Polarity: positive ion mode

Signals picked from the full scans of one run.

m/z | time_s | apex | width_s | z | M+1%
1442.602 | 354 | 9.3e1 | 3 | 1 | 47
790.237 | 354 | 8.7e1 | 5 | - | -
827.221 | 354 | 6.7e1 | 4 | - | -
841.225 | 354 | 6.4e1 | 7 | - | -
1118.401 | 354 | 4.3e1 | 3 | - | -
710.285 | 354 | 4.1e1 | 4 | - | -
1509.548 | 354 | 4.1e1 | 3 | - | -
704.279 | 354 | 1.9e2 | 5 | 1 | 55
721.283 | 354 | 9.0e1 | 5 | - | -
832.215 | 354 | 7.3e1 | 4 | - | -
744.260 | 354 | 5.9e1 | 3 | - | -
542.243 | 354 | 4.4e1 | 4 | - | -
381.603 | 355 | 1.4e2 | 4 | 2 | 43
382.603 | 355 | 9.3e1 | 4 | - | -
500.235 | 355 | 8.9e1 | 4 | - | -
754.283 | 355 | 7.9e1 | 5 | - | -
177.054 | 355 | 7.7e1 | 9 | - | -
631.275 | 355 | 7.3e1 | 7 | - | -
720.269 | 355 | 1.1e2 | 6 | - | -
728.279 | 355 | 9.2e1 | 5 | - | -
591.275 | 356 | 5.4e1 | 3 | - | -
912.376 | 356 | 4.7e1 | 4 | - | -
512.202 | 356 | 3.9e1 | 4 | - | -
545.056 | 358 | 1.1e2 | 4 | - | -
534.040 | 358 | 9.9e1 | 3 | - | -
419.192 | 358 | 6.0e1 | 3 | - | -
477.104 | 358 | 5.1e1 | 3 | - | -
337.105 | 358 | 1.6e2 | 4 | - | -
475.106 | 358 | 1.1e2 | 3 | - | -
441.175 | 358 | 8.3e1 | 2 | - | -
459.124 | 358 | 8.0e1 | 3 | - | -
171.139 | 358 | 7.2e1 | 3 | - | -
536.039 | 358 | 6.0e1 | 3 | - | -
236.114 | 358 | 5.8e1 | 3 | - | -
114.961 | 358 | 4.6e1 | 13 | - | -
202.126 | 358 | 4.3e1 | 4 | - | -
546.067 | 358 | 4.3e1 | 4 | - | -
186.982 | 359 | 5.6e1 | 5 | - | -
663.257 | 360 | 5.8e1 | 7 | 1 | 46
633.251 | 360 | 6.6e1 | 7 | 1 | 40
